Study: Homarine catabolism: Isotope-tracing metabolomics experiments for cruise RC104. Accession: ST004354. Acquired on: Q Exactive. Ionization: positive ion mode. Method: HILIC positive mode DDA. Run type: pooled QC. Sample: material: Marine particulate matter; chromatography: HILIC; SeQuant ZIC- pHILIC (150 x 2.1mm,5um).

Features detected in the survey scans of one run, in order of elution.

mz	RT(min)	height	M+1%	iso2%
141.1385	2.67	8.4e3	-	-
228.1440	2.69	1.5e4	-	-
165.0399	2.69	1.0e4	-	-
114.0664	2.72	8.0e3	-	-
79.0218	2.74	3.2e4	-	-
89.0714	2.79	2.4e4	-	-
127.0503	2.79	8.9e3	-	-
113.0712	2.82	1.1e4	-	-
194.0923	2.82	7.9e3	-	-
99.0557	2.84	2.3e4	-	-
84.0579	2.87	2.2e4	-	-
124.0969	2.87	1.7e4	-	-
185.1032	2.87	1.6e4	-	-
167.0814	2.87	9.3e3	-	-
78.9563	2.94	1.4e4	-	-
166.0974	2.97	1.9e4	-	-
101.0713	2.97	8.4e3	-	-
396.3944	2.97	8.1e3	-	-
184.1807	2.97	7.8e3	-	-
84.0579	2.99	3.2e4	-	-
292.1387	2.99	2.2e4	-	-
148.0966	3.02	1.7e4	-	-
167.0926	3.04	1.1e4	-	-
184.8888	3.04	9.4e3	-	-
170.9697	3.07	9.6e3	-	-
112.0620	3.09	2.1e4	-	-
172.1524	3.09	9.8e3	-	-
99.0920	3.09	8.2e3	-	-
264.1075	3.14	2.7e4	-	-
215.0891	3.17	1.5e4	-	-
216.0963	3.17	1.2e4	-	-
94.5460	3.19	2.7e4	-	-
95.0495	3.19	1.4e4	-	-
153.1021	3.26	8.6e3	-	-
312.2013	3.26	8.3e3	-	-
95.0495	3.29	1.1e4	-	-
126.0663	3.36	9.9e3	-	-
140.0817	3.36	7.7e3	-	-
304.0400	3.39	8.4e3	-	-
95.0495	3.44	1.2e4	-	-
162.9069	3.44	1.2e4	-	-
246.0363	3.44	9.8e3	-	-
332.0713	3.44	9.6e3	-	-
287.0135	3.46	1.6e4	-	-
289.0115	3.49	1.3e4	-	-
210.0794	3.49	9.2e3	-	-
219.1226	3.49	8.8e3	-	-
134.0812	3.51	1.6e4	-	-
142.0974	3.51	1.3e4	-	-
334.0692	3.51	9.5e3	-	-
82.0657	3.54	1.3e4	-	-
148.0967	3.54	1.1e4	-	-
126.0775	3.56	8.5e3	-	-
155.0338	3.59	1.7e4	-	-
139.0726	3.59	1.3e4	-	-
192.1229	3.61	1.2e4	-	-
129.1387	3.61	8.6e3	-	-
306.0380	3.61	7.8e3	-	-
83.0561	3.64	1.6e4	-	-
95.0495	3.66	1.2e4	-	-
247.1650	3.66	7.8e3	-	-
212.1432	3.71	4.1e4	-	-
141.0657	3.71	1.5e4	-	-
253.1280	3.71	1.0e4	-	-
84.0579	3.73	2.7e4	-	-
74.0607	3.73	2.1e4	-	-
253.1061	3.76	2.1e4	-	-
189.1314	3.79	7.9e3	-	-
233.1494	3.81	2.1e4	-	-
75.0559	3.81	1.7e4	-	-
178.0722	3.81	9.3e3	-	-
233.1858	3.83	3.8e4	-	-
124.1121	3.83	1.7e4	-	-
279.0449	3.83	1.1e4	-	-
227.1388	3.83	1.1e4	-	-
125.0961	3.86	1.3e4	-	-
270.1545	3.86	1.2e4	-	-
98.0604	3.86	9.5e3	-	-
142.1226	3.88	3.8e4	-	-
124.0436	3.88	1.6e4	-	-
215.0886	3.88	1.1e4	-	-
254.1093	3.88	9.0e3	-	-
128.0706	3.91	3.4e4	-	-
111.0443	3.91	2.4e4	-	-
242.2224	3.91	2.2e4	-	-
83.0657	3.91	1.5e4	-	-
145.0971	3.93	4.7e4	-	-
137.0651	3.93	8.9e3	-	-
223.1175	3.98	1.9e4	-	-
229.1989	3.98	8.7e3	-	-
205.1069	4.05	1.2e4	-	-
221.0953	4.08	1.2e4	-	-
209.1019	4.10	1.7e4	-	-
86.0969	4.13	1.5e4	-	-
258.2789	4.13	8.0e3	-	-
224.1643	4.15	1.3e4	-	-
215.0889	4.15	1.0e4	-	-
125.0364	4.18	2.2e4	-	-
131.0565	4.20	8.4e3	-	-
189.1233	4.22	5.0e4	-	-
